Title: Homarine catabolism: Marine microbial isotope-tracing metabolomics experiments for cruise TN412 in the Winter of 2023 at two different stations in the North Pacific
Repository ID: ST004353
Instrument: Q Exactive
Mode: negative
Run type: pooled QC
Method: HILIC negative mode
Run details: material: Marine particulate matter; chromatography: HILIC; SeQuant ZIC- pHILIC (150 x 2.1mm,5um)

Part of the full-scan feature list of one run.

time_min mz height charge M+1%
8.67 61.017 7.4e4 - -
8.67 164.035 3.9e4 - -
8.68 126.986 4.1e4 - -
8.68 63.991 3.5e4 - -
8.71 87.044 2.2e5 - -
8.73 83.024 1.5e5 - -
8.74 132.056 1.4e5 - -
8.76 72.969 2.6e4 - -
8.79 272.019 5.4e4 - -
8.79 114.935 4.1e4 - -
8.79 336.328 2.6e4 - -
8.80 180.052 1.4e5 - -
8.80 78.918 3.8e4 - -
8.80 72.992 3.0e4 - -
8.82 228.932 4.4e4 - -
8.82 127.947 2.7e4 - -
8.83 137.940 1.8e5 - -
8.83 155.001 3.7e4 - -
8.83 473.283 3.3e4 - -
8.83 115.003 2.9e4 - -
8.83 238.128 2.8e4 - -
8.85 115.039 5.0e4 - -
8.85 171.138 4.9e4 - -
8.85 119.034 3.7e4 - -
8.85 178.934 3.4e4 - -
8.87 170.996 9.8e4 - -
8.87 139.937 3.3e4 - -
8.87 96.984 2.7e4 - -
8.88 145.051 1.1e5 - -
8.88 82.029 1.1e5 - -
8.88 81.045 6.4e4 - -
8.88 111.019 3.3e4 - -
8.88 100.039 2.6e4 - -
8.90 61.001 2.2e5 - -
8.90 123.055 7.1e4 - -
8.90 377.143 3.3e4 - -
8.90 99.019 3.2e4 - -
8.91 105.045 8.7e4 - -
8.91 121.051 7.9e4 - -
8.91 146.045 7.5e4 - -
8.91 287.993 4.8e4 - -
8.91 90.009 4.1e4 - -
8.91 99.925 2.4e4 - -
8.91 173.083 2.2e4 - -
8.93 140.071 3.3e4 - -
8.93 160.097 3.2e4 - -
8.94 132.056 2.1e5 - -
8.94 91.029 1.7e5 - -
8.94 120.056 1.1e5 - -
8.94 130.040 9.1e4 - -
8.94 118.040 8.5e4 - -
8.94 134.035 5.3e4 - -
8.94 184.007 4.7e4 - -
8.94 157.051 4.2e4 - -
8.94 393.957 2.5e4 - -
8.94 161.045 2.3e4 - -
8.96 114.935 5.9e4 - -
8.96 71.013 4.1e4 - -
8.97 212.018 5.9e4 - -
8.97 199.170 3.9e4 - -
8.99 61.002 1.2e5 - -
9.00 194.906 7.0e4 - -
9.00 148.112 4.3e4 - -
9.00 227.991 2.4e4 - -
9.02 133.015 5.7e4 - -
9.02 173.957 4.7e4 - -
9.02 144.975 3.8e4 - -
9.02 112.985 2.6e4 - -
9.04 214.081 1.5e5 - -
9.04 172.023 1.2e5 - -
9.05 175.061 2.9e4 - -
9.05 239.107 2.4e4 - -
9.07 61.005 6.8e4 - -
9.07 96.969 3.5e4 - -
9.07 157.012 2.8e4 - -
9.07 96.984 2.8e4 - -
9.08 151.039 3.8e4 - -
9.10 187.997 4.5e4 - -
9.13 96.976 1.0e5 - -
9.13 123.901 4.3e4 - -
9.13 61.010 3.8e4 - -
9.13 222.915 3.4e4 - -
9.14 95.979 1.5e5 - -
9.14 140.071 2.6e4 - -
9.16 194.939 4.4e4 - -
9.17 78.918 3.1e4 - -
9.23 108.995 3.3e4 - -
9.25 249.970 2.4e5 - -
9.25 61.036 8.6e4 - -
9.25 61.005 8.6e4 - -
9.25 61.027 8.2e4 - -
9.25 239.113 5.0e4 - -
9.25 71.013 4.8e4 - -
9.25 178.933 4.2e4 - -
9.25 112.998 4.0e4 - -
9.25 93.017 3.0e4 - -
9.26 253.093 1.7e5 - -
9.26 93.045 1.0e5 - -
9.26 210.059 9.6e4 - -
9.26 133.032 2.6e4 - -
9.28 154.947 1.6e5 - -
9.28 137.035 1.1e5 - -
9.28 184.007 5.5e4 - -
9.28 114.935 4.6e4 - -
9.28 250.037 4.0e4 - -
9.30 145.051 2.0e5 - -
9.30 107.024 6.6e4 - -
9.30 99.019 5.1e4 - -
9.30 316.089 4.4e4 - -
9.30 186.078 3.6e4 - -
9.30 189.077 3.6e4 - -
9.30 212.874 3.1e4 - -
9.31 77.968 3.2e4 - -
9.33 227.046 3.8e4 - -
9.33 283.630 3.5e4 - -
9.33 78.966 3.3e4 - -
9.33 80.011 3.3e4 - -
9.33 417.229 2.7e4 - -
9.34 214.081 1.5e5 - -
9.34 156.942 5.9e4 - -
9.34 377.143 3.5e4 - -
9.34 326.852 2.7e4 - -
9.36 116.071 6.7e4 - -
9.36 287.993 6.0e4 - -
9.36 174.954 3.9e4 - -
9.36 222.915 3.7e4 - -
9.36 188.093 2.7e4 - -
9.37 327.986 4.6e4 - -
9.37 260.880 4.3e4 - -
9.37 123.901 2.8e4 - -
9.37 406.903 2.6e4 - -
9.37 134.972 2.3e4 - -
9.39 244.906 6.8e4 - -
9.39 96.984 2.6e4 - -
9.40 312.012 4.8e4 - -
9.40 101.023 4.5e4 - -
9.40 151.039 4.0e4 - -
9.40 293.177 2.9e4 - -
9.42 61.016 7.3e4 - -
9.43 65.013 2.4e5 - -
9.43 132.056 2.4e5 - -
9.43 92.024 2.1e5 - -
9.43 68.013 1.8e5 - -
9.43 145.051 1.6e5 - -
9.43 82.040 1.6e5 - -
9.43 66.008 1.5e5 - -
9.43 105.045 1.4e5 - -
9.43 136.051 1.3e5 - -
9.43 120.056 1.3e5 - -
9.43 163.062 1.2e5 - -
9.43 134.035 1.2e5 - -
9.43 148.051 1.2e5 - -
9.43 82.029 1.1e5 - -
9.43 81.045 1.1e5 - -
9.43 95.024 1.1e5 - -
9.43 123.055 1.0e5 - -
9.43 110.035 1.0e5 - -
9.43 122.035 9.8e4 - -
9.43 118.040 9.3e4 - -
9.43 150.067 9.2e4 - -
9.43 131.035 9.0e4 - -
9.43 124.051 8.6e4 - -
9.43 130.040 8.6e4 - -
9.43 133.051 8.6e4 - -
9.43 138.066 7.9e4 - -
9.43 98.024 7.5e4 - -
9.43 111.055 7.3e4 - -
9.43 159.067 6.6e4 - -
9.43 175.062 6.5e4 - -
9.43 61.007 5.5e4 - -
9.43 111.019 5.0e4 - -
9.43 144.056 4.6e4 - -
9.43 228.932 4.3e4 - -
9.43 266.011 4.0e4 - -
9.43 310.878 3.0e4 - -
9.43 336.328 2.3e4 - -
9.45 121.051 1.0e5 - -
9.45 171.067 9.1e4 - -
9.45 157.051 8.5e4 - -
9.45 166.957 4.3e4 - -
9.48 214.080 1.5e5 - -
9.48 206.047 1.3e5 - -
9.48 168.049 1.2e5 - -
9.48 100.985 1.2e5 - -
9.48 92.049 1.1e5 - -
9.48 114.935 4.6e4 - -
9.48 162.077 4.2e4 - -
9.49 61.027 6.1e4 - -
9.51 163.896 8.4e4 - -
9.51 165.894 7.9e4 - -
9.51 96.969 3.4e4 - -
9.51 96.008 3.1e4 - -
9.53 212.875 3.5e4 - -
9.54 269.961 4.5e4 - -
9.54 211.280 3.2e4 - -
9.56 120.908 6.0e4 - -
9.57 61.004 7.9e4 - -
9.57 118.910 6.1e4 - -
9.59 360.871 8.0e4 - -
9.59 354.878 7.8e4 - -
9.60 86.024 7.2e4 - -
9.60 140.071 4.3e4 - -
9.62 286.731 8.5e4 - -
9.62 208.110 4.6e4 - -
9.63 292.005 2.1e5 - -
9.63 390.822 7.2e4 - -
9.65 61.115 2.3e5 - -
9.65 267.920 1.7e5 - -
9.65 200.797 1.5e5 - -
9.65 205.901 1.3e5 - -
9.65 207.899 9.4e4 - -
9.65 95.975 7.2e4 - -
9.65 284.733 7.0e4 - -
9.65 393.913 5.8e4 - -
9.66 392.820 7.6e4 - -
9.68 196.801 1.4e5 - -
9.68 181.842 1.0e5 - -
9.68 115.003 5.3e4 - -
9.69 263.924 1.5e5 - -
9.69 298.686 9.7e4 - -
9.69 330.862 5.4e4 - -
9.71 290.007 1.7e5 - -
9.71 61.998 1.6e5 - -
9.71 78.931 9.7e4 - -
9.71 183.997 5.5e4 - -
9.71 224.763 4.6e4 - -
9.72 93.033 2.1e5 - -
9.72 91.021 1.8e5 - -
9.72 274.823 1.7e5 - -
9.72 222.765 8.4e4 - -
9.72 278.716 8.4e4 - -
9.72 129.091 8.2e4 - -
9.72 280.714 8.0e4 - -
9.72 371.775 7.2e4 - -
9.72 227.046 5.7e4 - -
9.74 276.821 1.4e5 - -
9.74 376.867 1.1e5 - -
9.74 375.771 9.4e4 - -
9.74 61.027 8.9e4 - -
9.74 61.017 8.6e4 - -
9.74 203.903 7.3e4 - -
9.74 138.019 5.4e4 - -
9.75 115.075 1.9e5 - -
9.75 374.869 1.1e5 - -
9.75 303.682 7.4e4 - -
9.75 332.860 6.9e4 - -
9.77 175.871 1.4e5 - -
9.77 262.739 1.1e5 - -
9.77 373.773 1.0e5 - -
9.79 179.867 1.7e5 - -
9.79 358.856 7.0e4 - -
9.80 78.904 8.9e4 - -
9.80 212.132 5.1e4 - -
9.82 179.844 6.9e4 - -
9.82 378.729 5.1e4 - -
9.82 81.104 4.3e4 - -
9.83 214.081 1.5e5 - -
9.83 264.737 1.2e5 - -
9.83 80.929 9.9e4 - -
9.83 157.051 7.2e4 - -
9.83 143.920 7.1e4 - -
9.83 330.862 6.2e4 - -
9.85 61.036 9.4e4 - -
9.87 61.027 9.2e4 - -
9.87 131.035 5.9e4 - -
9.90 220.894 1.8e5 - -
9.90 284.733 8.1e4 - -
9.90 167.851 5.8e4 - -
9.90 215.068 5.5e4 - -
9.93 216.898 1.4e5 - -
9.93 296.689 9.1e4 - -
9.93 360.872 8.8e4 - -
9.93 283.638 4.6e4 - -
9.94 414.164 4.8e4 - -
9.96 358.874 2.2e5 - -
9.96 356.876 1.8e5 - -
9.96 129.091 8.2e4 - -
9.97 354.878 6.9e4 - -
9.97 301.684 5.3e4 - -
9.99 141.000 8.6e4 - -
10.00 105.045 1.8e5 - -
10.00 120.056 1.8e5 - -
10.00 121.051 1.5e5 - -
10.00 92.024 1.1e5 - -
10.00 150.067 8.3e4 - -
10.00 134.035 7.7e4 - -
10.00 120.908 6.8e4 - -
10.00 123.055 6.4e4 - -
10.00 159.067 5.6e4 - -
10.00 211.280 3.9e4 - -
10.00 111.019 2.6e4 - -
10.04 214.082 1.4e5 - -
10.04 212.017 4.2e4 - -
10.04 61.037 4.2e4 - -
10.05 163.896 8.1e4 - -
10.05 118.910 6.9e4 - -
10.05 165.894 6.7e4 - -
10.05 267.963 6.0e4 - -
10.05 339.904 4.3e4 - -
10.05 283.630 3.7e4 - -
10.05 74.024 3.4e4 - -
10.05 80.011 3.3e4 - -
10.07 138.941 3.9e4 - -
10.08 107.035 2.5e5 - -
10.08 171.066 9.8e4 - -
10.08 131.035 9.1e4 - -
10.08 129.055 3.2e4 - -
10.10 132.056 1.5e5 - -
10.10 130.040 9.5e4 - -
10.10 157.051 6.1e4 - -
10.10 206.046 5.4e4 - -
10.10 146.024 5.4e4 - -
10.10 186.078 4.8e4 - -
10.10 182.931 3.4e4 - -
10.10 124.051 3.1e4 - -
10.11 109.040 2.0e5 - -
10.11 68.013 9.7e4 - -
10.11 94.992 8.1e4 - -
10.11 82.029 7.6e4 - -
10.11 82.040 7.4e4 - -
10.11 136.051 6.6e4 - -
10.11 156.942 5.1e4 - -
10.11 122.035 4.8e4 - -
10.11 250.037 2.8e4 - -
10.11 194.939 2.1e4 - -
10.13 65.013 1.4e5 - -
10.13 66.009 6.3e4 - -
10.13 86.024 5.2e4 - -
10.13 269.961 4.1e4 - -
10.13 166.957 3.5e4 - -
10.15 61.002 1.6e5 - -
10.15 204.913 7.7e4 - -
10.15 160.949 3.0e4 - -
10.15 262.124 2.9e4 - -
10.16 253.093 1.8e5 - -
10.16 337.906 7.4e4 - -
10.16 333.020 6.2e4 - -
10.16 220.887 3.1e4 - -
10.18 260.981 1.2e5 - -
10.18 335.018 7.8e4 - -
10.18 284.268 4.2e4 - -
10.18 194.906 3.2e4 - -
10.19 90.970 2.2e5 - -
10.19 121.051 7.7e4 - -
10.19 164.899 4.0e4 - -
10.19 137.035 3.8e4 - -
10.19 74.993 3.4e4 - -
10.19 272.019 3.3e4 - -
10.21 122.967 7.8e4 - -
10.21 154.947 6.2e4 - -
10.21 188.939 5.3e4 - -
10.21 135.044 2.3e4 - -
10.22 116.928 1.9e5 - -
10.22 172.957 1.5e5 - -
10.22 258.983 1.2e5 - -
10.22 180.066 5.5e4 - -
10.22 162.959 5.3e4 - -
10.22 179.034 3.6e4 - -
10.22 227.045 3.2e4 - -
10.22 151.039 2.8e4 - -
10.25 113.060 2.7e4 - -
10.27 214.080 1.2e5 - -
10.27 61.027 5.8e4 - -
10.27 239.140 3.6e4 - -
10.28 83.024 2.0e5 - -
10.28 71.013 6.3e4 - -
10.28 123.901 4.4e4 - -
10.28 348.870 3.6e4 - -
10.30 74.961 4.8e4 - -
10.31 224.013 4.0e4 - -
10.31 212.874 2.5e4 - -
10.35 141.001 8.8e4 - -
10.35 61.004 6.3e4 - -
10.35 217.030 5.7e4 - -
10.35 346.872 3.3e4 - -
10.35 157.011 3.1e4 - -
10.35 99.044 1.8e4 - -
10.36 187.097 2.5e5 1 13
10.36 215.033 1.4e5 - -
10.38 61.027 6.4e4 - -
10.39 165.019 6.7e4 - -
10.39 166.036 3.9e4 - -
10.41 324.009 8.0e4 - -
10.41 121.943 3.6e4 - -
10.41 239.107 2.2e4 - -
10.42 103.998 8.2e4 - -
10.42 326.007 6.1e4 - -
10.42 132.029 5.6e4 - -
10.42 293.176 4.1e4 - -
10.42 218.896 3.9e4 - -
10.44 237.124 2.0e5 - -
10.44 93.033 1.5e5 - -
10.44 214.082 1.2e5 - -
10.44 195.810 9.7e4 - -
10.44 210.059 9.3e4 - -
10.44 156.997 7.7e4 - -
10.44 199.805 5.7e4 - -
10.44 79.956 4.8e4 - -
10.44 72.992 4.1e4 - -
10.44 135.970 4.0e4 - -
